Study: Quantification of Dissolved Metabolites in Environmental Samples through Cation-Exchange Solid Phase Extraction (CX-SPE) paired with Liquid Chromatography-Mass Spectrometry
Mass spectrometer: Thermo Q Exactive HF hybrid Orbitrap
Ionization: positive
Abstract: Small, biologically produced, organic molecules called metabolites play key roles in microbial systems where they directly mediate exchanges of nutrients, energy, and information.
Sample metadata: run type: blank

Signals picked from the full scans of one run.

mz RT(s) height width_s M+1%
285.279 5 8.3e4 4 -
399.347 5 8.0e4 7 -
137.133 6 1.1e5 3 -
71.086 6 1.0e5 3 -
186.186 6 9.9e4 5 -
115.112 6 9.5e4 3 -
121.032 6 9.5e4 3 -
139.112 6 9.1e4 6 -
118.069 6 9.0e4 3 -
167.093 6 8.6e4 4 -
113.097 6 8.5e4 4 -
163.098 6 8.2e4 10 -
115.051 6 8.2e4 6 -
125.096 6 7.8e4 5 -
114.074 6 7.5e4 3 -
134.071 6 6.6e4 8 -
153.077 7 8.1e4 5 -
111.081 7 6.4e4 9 -
149.060 7 4.1e4 9 -
98.061 8 1.1e5 7 -
122.060 8 7.2e4 11 -
116.071 8 7.1e4 9 -
128.071 8 6.8e4 8 -
82.066 8 6.4e4 6 -
150.103 8 6.3e4 19 -
127.051 8 5.9e4 9 -
124.040 8 5.2e4 8 -
460.270 8 1.1e5 8 -
100.051 8 7.1e4 10 -
131.118 8 6.9e4 5 -
280.122 8 6.6e4 4 -
294.010 8 6.0e4 7 -
394.190 8 5.2e4 4 -
289.249 8 4.6e4 8 -
121.029 8 4.0e4 12 -
256.264 8 4.0e4 11 -
131.082 8 3.9e4 10 -
336.148 9 9.6e4 9 -
381.239 9 8.5e4 6 -
334.003 9 7.2e4 6 -
398.265 9 6.6e4 7 -
60.067 9 5.5e4 89 -
130.134 9 5.4e4 8 -
316.176 9 5.1e4 8 -
288.207 9 4.4e4 8 -
373.995 9 4.1e4 10 -
252.123 9 3.6e4 10 -
120.081 9 3.6e4 42 -
310.311 9 3.5e4 8 -
398.218 9 3.4e4 5 -
91.042 9 3.2e4 26 -
398.126 10 7.7e4 9 -
282.030 10 5.9e4 79 -
336.326 10 4.8e4 32 -
323.057 10 3.9e4 36 -
302.223 10 3.9e4 12 -
329.280 10 3.4e4 80 -
432.388 10 2.8e4 7 -
138.969 12 6.1e4 26 -
151.098 12 4.6e4 8 -
190.108 12 3.0e4 81 -
295.026 12 2.9e4 8 -
371.229 12 2.9e4 42 -
512.504 12 2.8e4 26 -
179.118 12 2.7e4 79 -
127.076 12 2.5e4 19 -
382.201 12 2.4e4 50 -
192.139 12 2.2e4 8 -
91.051 12 6.5e4 47 -
663.454 12 2.0e4 7 -
394.234 13 6.5e4 25 -
108.081 13 5.5e4 36 -
252.138 13 4.1e4 35 -
136.971 14 6.8e4 26 -
229.118 14 4.4e4 22 -
449.338 14 4.3e4 82 -
90.011 14 3.6e4 22 -
213.160 14 3.4e4 81 -
180.160 14 3.2e4 80 -
280.170 14 2.9e4 19 -
247.166 14 2.8e4 33 -
115.076 14 2.6e4 37 -
220.134 14 2.6e4 75 -
217.107 14 2.4e4 13 -
310.036 14 2.3e4 10 -
315.218 14 1.9e4 6 -
134.097 15 3.7e4 42 -
94.025 15 2.8e4 12 -
261.160 15 2.2e4 45 -
161.096 16 2.3e4 23 -
140.144 16 2.0e4 10 -
65.027 17 5.1e4 98 -
244.264 17 2.0e4 12 -
131.163 18 2.7e4 77 -
151.123 18 1.6e4 8 -
179.064 19 3.3e4 77 -
107.086 20 2.4e4 11 -
151.033 20 2.3e4 28 -
100.040 20 2.0e4 16 -
135.102 21 3.6e4 62 -
101.060 21 2.5e4 46 -
150.113 21 2.3e4 65 -
410.184 21 2.0e4 8 -
390.239 21 2.0e4 8 -
89.060 21 1.9e4 7 -
445.384 22 5.3e4 81 -
302.244 22 4.7e4 75 -
249.124 22 3.7e4 81 -
615.262 23 5.1e4 90 -
148.112 23 4.1e4 25 -
403.234 23 2.7e4 59 -
136.112 23 2.4e4 26 -
141.114 23 2.2e4 29 -
156.139 23 2.0e4 15 -
137.082 23 1.8e4 10 -
216.124 23 1.7e4 11 -
198.186 24 2.4e4 14 -
182.191 24 2.1e4 6 -
144.081 25 3.6e4 76 -
150.128 25 2.2e4 21 -
215.103 25 2.2e4 62 -
422.203 25 2.1e4 14 -
226.211 25 2.1e4 18 -
340.123 25 1.9e4 11 -
113.046 25 1.8e4 15 -
141.091 25 1.8e4 12 -
170.129 25 1.8e4 5 -
294.952 26 4.5e4 80 -
144.928 26 3.6e4 75 -
294.033 26 3.6e4 73 -
319.055 26 2.2e4 13 -
506.040 26 2.0e4 14 -
111.081 27 2.4e4 25 -
156.102 27 2.2e4 34 -
281.150 27 1.7e4 20 -
61.062 28 2.0e4 17 -
105.045 29 1.1e5 9 -
275.278 29 4.3e4 89 -
158.097 29 4.2e4 35 -
130.065 29 3.2e4 65 -
194.129 29 2.1e4 17 -
158.118 29 1.9e4 43 -
191.129 30 2.7e4 57 -
540.535 30 2.5e4 73 -
167.155 30 2.3e4 39 -
158.081 30 2.0e4 10 -
180.113 30 1.9e4 12 -
145.134 30 1.9e4 10 -
258.243 30 1.9e4 11 -
164.119 30 1.6e4 5 -
149.118 31 4.2e4 54 -
93.035 31 3.0e4 76 -
150.092 31 2.5e4 69 -
67.030 31 2.2e4 22 -
89.060 31 2.1e4 16 -
316.321 31 1.5e4 6 -
229.199 32 2.7e4 72 -
245.113 32 2.1e4 10 -
251.223 32 1.8e4 16 -
532.440 33 3.3e4 85 -
154.087 33 1.7e4 12 -
181.109 33 1.4e4 6 -
105.074 33 1.7e4 8 -
223.977 34 5.5e4 87 -
110.080 34 2.6e4 70 -
452.322 34 2.5e4 17 -
145.986 34 2.4e4 36 -
370.234 34 2.1e4 10 -
149.060 34 1.5e4 9 -
313.997 35 4.4e4 65 -
179.036 35 2.4e4 27 -
416.021 35 2.2e4 28 -
354.337 35 1.8e4 38 -
302.139 36 2.8e4 58 -
411.261 36 2.8e4 78 -
392.192 36 2.2e4 18 -
251.991 37 4.8e4 87 -
78.956 37 3.0e4 73 -
209.129 37 2.5e4 8 -
96.058 37 2.2e4 59 -
401.349 37 2.1e4 8 -
251.055 37 2.1e4 14 -
140.144 37 2.0e4 20 -
388.254 37 2.0e4 7 -
177.114 37 1.8e4 10 -
214.127 38 4.8e4 84 -
139.050 38 4.5e4 83 -
126.078 38 3.9e4 72 -
126.086 38 3.2e4 77 -
474.145 38 2.6e4 14 -
315.218 38 2.4e4 45 -
300.195 38 1.7e4 10 -
166.975 39 8.6e4 75 -
165.102 39 6.0e4 86 -
421.234 39 3.1e4 69 -
358.234 39 2.4e4 27 -
252.025 39 1.9e4 16 -
255.207 39 1.9e4 11 -
130.061 39 1.9e4 12 -
447.161 40 4.5e4 65 -
